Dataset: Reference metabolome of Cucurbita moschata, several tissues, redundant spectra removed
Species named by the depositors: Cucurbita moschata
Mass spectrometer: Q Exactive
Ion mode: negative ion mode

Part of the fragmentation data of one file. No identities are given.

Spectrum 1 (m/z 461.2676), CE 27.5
strong (>30%): 279.233
medium (5-30%): 78.958 280.236 461.267
weak (<5%): 125.000 152.995 199.037 293.249

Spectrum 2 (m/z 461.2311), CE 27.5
strong (>30%): 78.958 293.212 461.232
medium (5-30%): 59.013 110.984 133.050 167.011 183.138 275.201 294.215

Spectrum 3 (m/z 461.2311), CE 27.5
strong (>30%): 293.212
medium (5-30%): 78.958 110.984 113.096 152.995 171.102 185.021 275.201 294.215 461.232

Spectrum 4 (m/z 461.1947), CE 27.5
strong (>30%): 78.958 152.995
medium (5-30%): 96.968 461.197
weak (<5%): 59.012 171.006 443.150

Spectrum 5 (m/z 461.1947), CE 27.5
strong (>30%): 78.958 152.995
medium (5-30%): 96.968 461.195
weak (<5%): 171.006

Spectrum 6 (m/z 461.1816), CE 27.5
strong (>30%): 145.065 269.118
medium (5-30%): 71.013 134.036 143.050 147.044 163.076 270.122
weak (<5%): 59.013 299.126

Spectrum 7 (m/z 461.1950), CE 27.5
strong (>30%): 78.958 152.995
medium (5-30%): 96.968 461.196
weak (<5%): 59.013 171.006

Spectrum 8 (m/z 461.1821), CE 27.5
strong (>30%): 269.118 281.118 431.171 443.171
medium (5-30%): 59.013 71.013 85.028 101.023 151.076 432.175

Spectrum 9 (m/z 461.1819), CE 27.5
strong (>30%): 145.065 269.118
medium (5-30%): 134.036 143.049 147.044 163.076 270.122 299.129
weak (<5%): 71.013 146.068

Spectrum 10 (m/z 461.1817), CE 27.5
strong (>30%): 59.013
weak (<5%): 93.033 133.050 137.023 207.102 225.112

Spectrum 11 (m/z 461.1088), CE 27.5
strong (>30%): 85.028 191.019 209.030
medium (5-30%): 57.033 59.013 71.013 129.018 133.049 147.029 355.066

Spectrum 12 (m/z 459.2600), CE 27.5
strong (>30%): 59.013
medium (5-30%): 71.013 101.023 417.249
weak (<5%): 85.028 89.023 113.023 299.020 314.043 399.239

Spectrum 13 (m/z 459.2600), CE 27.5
strong (>30%): 59.013 152.995
medium (5-30%): 78.958 133.050 147.044 265.051 277.218 311.093 325.202
weak (<5%): 429.134

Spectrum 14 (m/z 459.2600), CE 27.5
strong (>30%): 59.013
medium (5-30%): 71.012 73.028 89.023 101.023 113.023 119.034 179.055
weak (<5%): 161.045 417.250

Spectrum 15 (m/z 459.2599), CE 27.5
strong (>30%): 59.013
medium (5-30%): 71.012 89.023 101.023 119.034
weak (<5%): 113.023 179.055

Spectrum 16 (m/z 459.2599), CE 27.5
strong (>30%): 59.013
medium (5-30%): 71.013
weak (<5%): 85.028 89.023 101.023 113.023 119.034 161.045 459.262

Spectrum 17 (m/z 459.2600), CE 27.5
strong (>30%): 59.013
medium (5-30%): 71.013 113.023 399.238
weak (<5%): 73.028 85.028 89.023 101.023 161.045 417.249

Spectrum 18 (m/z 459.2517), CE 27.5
strong (>30%): 277.217
medium (5-30%): 78.958 278.221 459.251
weak (<5%): 125.000 181.027 199.037

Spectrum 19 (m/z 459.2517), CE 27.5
strong (>30%): 277.217
medium (5-30%): 78.958 152.995 181.027 278.221 459.252
weak (<5%): 59.012 125.000 199.037

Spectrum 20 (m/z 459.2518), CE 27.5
strong (>30%): 277.217
medium (5-30%): 59.012 78.958 152.995 181.026 278.221 441.336 459.251
weak (<5%): 125.000 287.239

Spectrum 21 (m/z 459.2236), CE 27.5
strong (>30%): 223.133
medium (5-30%): 59.012 195.138 205.123 224.137 253.093
weak (<5%): 71.013 89.023 101.023 459.223

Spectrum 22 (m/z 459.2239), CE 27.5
strong (>30%): 223.133
medium (5-30%): 59.012 195.138 205.123 224.137 253.093
weak (<5%): 71.013 89.023 101.023 459.222

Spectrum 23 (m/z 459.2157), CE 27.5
strong (>30%): 291.197
medium (5-30%): 59.013 78.958 110.984 121.101 125.096 185.022 185.117 292.199 459.216

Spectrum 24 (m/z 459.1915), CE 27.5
strong (>30%): 68.024 124.076 126.995 166.098 250.156 459.191
medium (5-30%): 65.997 193.085 208.028 235.131

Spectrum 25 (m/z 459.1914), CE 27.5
strong (>30%): 68.024 124.076 126.995 250.156 459.192
medium (5-30%): 59.013 65.997 166.098 193.085 208.027

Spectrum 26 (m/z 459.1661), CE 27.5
strong (>30%): 59.013 71.013 78.958 89.023 131.049 279.103
medium (5-30%): 101.023 119.034 121.029 243.082

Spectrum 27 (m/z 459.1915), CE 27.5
strong (>30%): 68.024 124.076 126.995 166.098 250.156 459.191
medium (5-30%): 65.997 193.085 208.028 235.131

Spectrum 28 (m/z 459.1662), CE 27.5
strong (>30%): 59.013 71.013 89.023 113.023 119.034
medium (5-30%): 93.033 101.023 179.056 249.091 279.102

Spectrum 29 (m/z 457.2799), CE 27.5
strong (>30%): 277.217
medium (5-30%): 59.013 71.013 89.023 179.055 278.220
weak (<5%): 87.008 101.023 161.045

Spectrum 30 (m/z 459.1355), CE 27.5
strong (>30%): 73.028 117.018
medium (5-30%): 85.028 99.008 133.050
weak (<5%): 116.927 118.022 191.019

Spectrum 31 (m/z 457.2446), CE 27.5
strong (>30%): 59.013 133.065 287.165
medium (5-30%): 119.049 147.044 243.175 383.130 395.128 427.119 439.117

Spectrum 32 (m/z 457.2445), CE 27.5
strong (>30%): 59.013
medium (5-30%): 71.013 73.028 85.028 89.023 101.023 113.023 161.045 415.234
weak (<5%): 119.034

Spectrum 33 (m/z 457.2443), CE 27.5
strong (>30%): 59.012
medium (5-30%): 71.013 73.028 85.028 89.023 101.023 113.023 165.128 183.138
weak (<5%): 415.234

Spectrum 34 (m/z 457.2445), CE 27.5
strong (>30%): 59.013
medium (5-30%): 71.013 89.023 101.023 113.023
weak (<5%): 73.028 85.028 119.034 161.045

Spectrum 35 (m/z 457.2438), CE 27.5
strong (>30%): 59.012
medium (5-30%): 71.012 73.028 85.028 89.023 101.023 113.023 397.223 415.234
weak (<5%): 253.181

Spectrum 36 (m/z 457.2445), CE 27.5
strong (>30%): 59.013
medium (5-30%): 71.013 73.028 101.023 101.060 113.023 165.128 183.138 235.170 253.181

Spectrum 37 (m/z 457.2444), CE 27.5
strong (>30%): 59.013
medium (5-30%): 71.013 73.028 89.023 101.023 113.023
weak (<5%): 83.013 85.028 119.034 161.045

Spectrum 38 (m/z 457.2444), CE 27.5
strong (>30%): 59.013
medium (5-30%): 71.013 73.028 89.023 101.023 113.023
weak (<5%): 83.013 85.028 119.034 161.045

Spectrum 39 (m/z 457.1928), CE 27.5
strong (>30%): 147.065
medium (5-30%): 72.992 75.008 78.090 99.970 376.737

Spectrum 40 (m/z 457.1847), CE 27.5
strong (>30%): 152.995 229.144 457.184
medium (5-30%): 78.958 211.133 230.147
weak (<5%): 125.096 127.112 171.102 227.032

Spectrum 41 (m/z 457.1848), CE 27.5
strong (>30%): 229.144 457.185
medium (5-30%): 78.958 152.995 211.133 230.147
weak (<5%): 59.012 127.112 171.102 209.117

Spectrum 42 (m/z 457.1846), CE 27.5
strong (>30%): 229.144 457.185
medium (5-30%): 78.958 152.995 211.134
weak (<5%): 127.112 133.050 161.023 230.148 323.076

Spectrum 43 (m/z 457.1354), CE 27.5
strong (>30%): 133.050 161.023 323.077
medium (5-30%): 72.992 78.958 133.029 135.044 179.034 341.087 457.135

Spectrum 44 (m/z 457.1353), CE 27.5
strong (>30%): 133.050 135.044 161.023 179.034 323.077
medium (5-30%): 72.992 133.028 324.081 341.087 457.134

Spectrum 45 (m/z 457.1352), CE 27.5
strong (>30%): 59.013 89.023 295.104
medium (5-30%): 70.032 71.013 101.023 113.023 119.034 133.050 161.023

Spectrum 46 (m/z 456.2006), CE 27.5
strong (>30%): 78.958 209.118 456.201
medium (5-30%): 59.012 83.049 140.011 163.112 196.037 227.129 424.174

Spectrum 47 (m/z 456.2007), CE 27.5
strong (>30%): 209.118 227.129
medium (5-30%): 78.958 83.049 210.121 231.160 424.174 456.198
weak (<5%): 163.112 214.048

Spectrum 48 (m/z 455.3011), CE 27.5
strong (>30%): 181.123 199.134 363.254
medium (5-30%): 78.958 153.128 165.128 197.117 215.129 329.139 455.305

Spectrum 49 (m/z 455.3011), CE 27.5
strong (>30%): 181.123 199.134 363.254
medium (5-30%): 78.958 153.128 165.128 197.117 215.129 329.139 455.305

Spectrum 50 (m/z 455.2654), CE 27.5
strong (>30%): 59.013 455.265
medium (5-30%): 71.013 85.028 89.023 101.023 113.023 171.102 275.201 293.212

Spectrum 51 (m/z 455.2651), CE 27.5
strong (>30%): 59.013
medium (5-30%): 71.013 85.028 89.023 101.023 113.023 161.045 413.254
weak (<5%): 73.028 119.034

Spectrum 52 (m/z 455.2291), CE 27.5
strong (>30%): 59.013
medium (5-30%): 57.033 71.013 99.044 101.023 233.154
weak (<5%): 70.083 78.958 89.023 161.044

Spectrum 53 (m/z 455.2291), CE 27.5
strong (>30%): 59.013 233.154
medium (5-30%): 71.013 73.028 85.028 89.023 101.023 113.023 395.207 413.218

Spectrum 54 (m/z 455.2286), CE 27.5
strong (>30%): 59.013 71.013
medium (5-30%): 73.028 83.013 85.028 89.023 101.023 113.023 161.045
weak (<5%): 233.154

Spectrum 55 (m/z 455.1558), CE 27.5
strong (>30%): 78.958 209.118
medium (5-30%): 59.013 71.013 89.023 96.968 145.029 152.995 227.128 309.119

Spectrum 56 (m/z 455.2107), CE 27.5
strong (>30%): 115.920 116.927 172.954
medium (5-30%): 71.013 99.925 455.211
weak (<5%): 100.932 173.955 281.248

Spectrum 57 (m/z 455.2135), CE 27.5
strong (>30%): 59.012 71.013 85.028 101.023 249.134 395.192
medium (5-30%): 73.028 113.023 129.055 163.040

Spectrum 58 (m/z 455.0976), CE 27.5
strong (>30%): 78.958 96.968
medium (5-30%): 199.001 213.016 255.088 455.097
weak (<5%): 138.979 212.083 241.074

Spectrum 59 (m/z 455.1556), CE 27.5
strong (>30%): 59.013 71.013 89.023 145.029 231.102 309.119
medium (5-30%): 78.958 85.028 101.023 119.034

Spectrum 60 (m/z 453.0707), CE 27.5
strong (>30%): 96.959
medium (5-30%): 59.013 71.013 85.028 114.933
weak (<5%): 78.958 79.956 101.023 112.050 113.925

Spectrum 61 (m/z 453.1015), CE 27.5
strong (>30%): 78.958 110.984

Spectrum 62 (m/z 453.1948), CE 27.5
strong (>30%): 115.920
medium (5-30%): 99.925 116.928
weak (<5%): 100.932 116.920 172.954 453.194

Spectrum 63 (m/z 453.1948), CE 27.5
strong (>30%): 115.920 116.927 172.954
medium (5-30%): 71.013 99.925
weak (<5%): 100.932 117.927 173.955 279.232 453.195

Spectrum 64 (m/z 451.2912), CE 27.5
strong (>30%): 225.222 271.228
medium (5-30%): 70.927 272.232 283.256
weak (<5%): 78.958 223.207 226.226 281.248 282.252

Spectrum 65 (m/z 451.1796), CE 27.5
strong (>30%): 115.920 116.928 172.954 255.233
medium (5-30%): 71.075 78.958 99.924 152.995 195.005 281.239

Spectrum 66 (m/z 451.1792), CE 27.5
strong (>30%): 115.920 255.233
medium (5-30%): 78.958 99.925 116.928
weak (<5%): 70.080 116.920 152.995 172.954 195.005

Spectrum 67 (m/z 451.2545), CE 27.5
strong (>30%): 59.013 71.013 89.023 101.023 113.023 119.034 289.202 451.254
medium (5-30%): 85.028 179.055

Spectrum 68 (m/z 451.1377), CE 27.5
strong (>30%): 59.013 146.081 147.065 309.112
medium (5-30%): 75.007 85.028 111.007 217.119 316.279 362.163

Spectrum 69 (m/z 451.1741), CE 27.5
strong (>30%): 215.165 223.133 451.171
medium (5-30%): 59.013 78.958 152.995 195.138 205.124 224.137 389.131

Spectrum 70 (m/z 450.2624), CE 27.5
strong (>30%): 253.217
medium (5-30%): 78.958 152.995 254.221 450.263
weak (<5%): 140.010 171.006

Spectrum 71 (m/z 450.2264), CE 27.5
strong (>30%): 253.181 450.226
medium (5-30%): 78.958 140.011 152.995 196.038 223.170 235.170 254.184
weak (<5%): 59.013

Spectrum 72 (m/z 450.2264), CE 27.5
strong (>30%): 253.181
medium (5-30%): 59.013 78.958 223.170 235.170 254.184 450.227
weak (<5%): 140.011 152.995 214.048

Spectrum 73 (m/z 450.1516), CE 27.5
strong (>30%): 61.987
medium (5-30%): 111.008 152.071 169.122 170.126 190.050 222.077 387.156
weak (<5%): 85.028 173.008

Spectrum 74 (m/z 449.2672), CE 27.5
strong (>30%): 281.248
medium (5-30%): 78.958 110.984 167.011 282.252 449.267
weak (<5%): 185.021 367.231

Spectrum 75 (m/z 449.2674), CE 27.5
strong (>30%): 281.249
medium (5-30%): 282.252 449.267
weak (<5%): 78.958 110.984 167.011 185.021

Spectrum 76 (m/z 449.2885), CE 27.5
strong (>30%): 213.149
medium (5-30%): 96.959 183.138 195.138 449.285
weak (<5%): 59.013 63.961 79.956 214.152 235.131

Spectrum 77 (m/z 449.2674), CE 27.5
strong (>30%): 281.249
medium (5-30%): 282.252 449.268
weak (<5%): 78.958 110.984 167.011 185.021

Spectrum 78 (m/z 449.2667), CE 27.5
strong (>30%): 281.248
medium (5-30%): 78.958 110.984 167.011 282.252 449.267
weak (<5%): 185.021

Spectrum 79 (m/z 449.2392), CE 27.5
strong (>30%): 213.149
medium (5-30%): 59.013 195.138 214.153 253.092
weak (<5%): 71.013 89.023 101.023 161.044 183.139

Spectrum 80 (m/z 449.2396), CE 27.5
strong (>30%): 213.149
medium (5-30%): 59.012 183.138 195.138 214.153 253.093 417.135
weak (<5%): 71.013 89.023 101.023

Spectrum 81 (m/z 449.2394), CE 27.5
strong (>30%): 213.149
medium (5-30%): 183.138 195.138 214.153 225.149 253.093
weak (<5%): 59.013 71.012 89.023 101.023

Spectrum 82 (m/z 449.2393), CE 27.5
strong (>30%): 213.149
medium (5-30%): 59.013 195.138 214.152 253.093
weak (<5%): 71.013 89.023 101.023 143.049 183.138

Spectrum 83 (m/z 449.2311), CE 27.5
strong (>30%): 78.958 152.995
medium (5-30%): 96.968 449.231
weak (<5%): 150.979 153.998 171.006

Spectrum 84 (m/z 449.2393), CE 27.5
strong (>30%): 213.149
medium (5-30%): 59.013 183.138 195.138 214.152 225.149 253.093
weak (<5%): 71.013 89.023 101.023

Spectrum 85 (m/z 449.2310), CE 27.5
strong (>30%): 78.958 152.995
medium (5-30%): 96.968 449.231
weak (<5%): 150.979 153.998 171.006

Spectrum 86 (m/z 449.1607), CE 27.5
strong (>30%): 253.087 265.087
medium (5-30%): 59.012 93.033 133.050 134.036 135.044 169.123 283.099 329.119

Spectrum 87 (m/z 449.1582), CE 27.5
strong (>30%): 59.013 126.995
medium (5-30%): 71.013 161.045
weak (<5%): 73.028 85.028 101.023 113.023 127.998 389.137

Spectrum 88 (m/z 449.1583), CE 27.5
strong (>30%): 59.013 126.995
medium (5-30%): 71.013 161.045
weak (<5%): 73.028 85.028 101.023 111.008 113.023 127.998

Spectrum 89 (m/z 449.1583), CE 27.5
strong (>30%): 59.013 126.995
medium (5-30%): 71.013 161.045
weak (<5%): 69.933 85.028 101.023 111.008 113.023 127.998

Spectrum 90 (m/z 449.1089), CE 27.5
strong (>30%): 85.028 111.008
medium (5-30%): 59.013 71.013 129.018 173.008 191.019 209.030 213.092 257.082

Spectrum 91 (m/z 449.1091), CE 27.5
strong (>30%): 59.012 85.028 93.033 111.008 137.023 152.011 167.034 269.139 281.067 449.108

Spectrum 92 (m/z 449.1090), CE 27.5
strong (>30%): 111.008 173.008
medium (5-30%): 85.028 154.998 287.223
weak (<5%): 59.013 67.018 72.992 129.019 287.140

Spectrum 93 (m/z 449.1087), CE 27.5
strong (>30%): 85.028 111.008 173.008
medium (5-30%): 59.013 72.992 129.018 154.998 191.019 213.092 231.102

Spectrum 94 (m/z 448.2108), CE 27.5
strong (>30%): 251.165
medium (5-30%): 78.958 223.170 233.154 252.168 448.211
weak (<5%): 59.013 140.011 152.995 195.139

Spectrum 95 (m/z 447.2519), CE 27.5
strong (>30%): 279.233
medium (5-30%): 280.237 447.250
weak (<5%): 167.011

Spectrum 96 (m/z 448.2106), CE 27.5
strong (>30%): 78.958 251.165 448.211
medium (5-30%): 59.013 140.011 195.139 196.037 223.170 233.155 252.169

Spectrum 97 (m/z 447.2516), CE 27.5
strong (>30%): 279.233
medium (5-30%): 280.236 447.251
weak (<5%): 78.958 110.984 167.010 185.021

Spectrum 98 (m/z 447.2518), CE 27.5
strong (>30%): 279.233
medium (5-30%): 78.958 110.984 167.011 280.236
weak (<5%): 185.021 447.252

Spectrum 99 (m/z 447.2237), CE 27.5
strong (>30%): 59.013 71.013 387.203
medium (5-30%): 73.028 85.028 87.008 101.023 113.023 161.045 297.171

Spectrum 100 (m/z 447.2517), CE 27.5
strong (>30%): 279.233
medium (5-30%): 78.958 110.984 167.011 280.236 447.251
weak (<5%): 185.021

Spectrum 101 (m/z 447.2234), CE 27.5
strong (>30%): 59.013 71.013 101.023 121.029 211.133 315.181 447.223
medium (5-30%): 85.028 89.023 429.176

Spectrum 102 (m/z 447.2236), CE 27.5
strong (>30%): 59.013
medium (5-30%): 71.013 89.023 119.034 179.055
weak (<5%): 101.023 113.023 133.050 161.045

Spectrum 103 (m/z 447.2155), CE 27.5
strong (>30%): 78.958 152.995
medium (5-30%): 96.968 447.215
weak (<5%): 171.005

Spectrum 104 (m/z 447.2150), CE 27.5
strong (>30%): 78.958 152.995
medium (5-30%): 96.968 447.216
weak (<5%): 171.005

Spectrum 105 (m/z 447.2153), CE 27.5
strong (>30%): 78.958 152.995
medium (5-30%): 96.968 149.000 447.215
weak (<5%): 150.979 171.006

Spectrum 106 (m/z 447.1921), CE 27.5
strong (>30%): 59.013 115.050 417.181 447.191
medium (5-30%): 71.013 73.039 89.023 148.043 274.159 429.180

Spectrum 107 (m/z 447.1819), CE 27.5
strong (>30%): 147.044 212.047 388.131 447.182
medium (5-30%): 59.013 79.956 121.028 213.055 251.071 252.079

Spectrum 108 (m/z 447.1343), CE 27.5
strong (>30%): 78.958 447.134
medium (5-30%): 149.000 152.995
weak (<5%): 62.963 96.968 158.924 179.011 205.159 431.102

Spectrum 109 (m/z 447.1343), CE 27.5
strong (>30%): 78.958 447.134
medium (5-30%): 59.013 96.959 149.000 152.995 211.133
weak (<5%): 68.024 71.013 96.969

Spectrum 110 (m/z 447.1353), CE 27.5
strong (>30%): 105.018
weak (<5%): 72.992 75.007

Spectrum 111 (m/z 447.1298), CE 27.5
strong (>30%): 71.013 115.003 133.013 253.087 301.108 313.108
medium (5-30%): 59.013 72.992 135.044 265.087

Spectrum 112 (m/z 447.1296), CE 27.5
strong (>30%): 243.066
medium (5-30%): 91.018 108.020 123.008 135.008 152.011 244.069
weak (<5%): 109.029 137.023 447.130

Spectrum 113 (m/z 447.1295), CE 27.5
strong (>30%): 137.023
medium (5-30%): 93.033
weak (<5%): 138.027 211.133

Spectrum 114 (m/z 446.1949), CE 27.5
strong (>30%): 78.958 249.149 446.196
medium (5-30%): 69.033 140.011 196.037 214.048 221.154 231.139 250.152

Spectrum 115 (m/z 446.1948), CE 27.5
strong (>30%): 249.149
medium (5-30%): 69.033 78.958 79.956 96.959 125.023 151.003 231.139 242.058 446.198

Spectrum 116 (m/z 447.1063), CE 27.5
strong (>30%): 57.033 59.013 99.044 125.023
medium (5-30%): 71.013 85.028 101.023 129.055 161.045 303.064

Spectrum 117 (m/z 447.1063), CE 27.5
strong (>30%): 57.033 59.013 99.044
medium (5-30%): 71.013 73.028 85.028 101.023 125.023 161.045 303.064

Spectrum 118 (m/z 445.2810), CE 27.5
strong (>30%): 59.013 78.958 152.995
medium (5-30%): 96.968 311.223
weak (<5%): 96.959 121.029 153.998 171.006
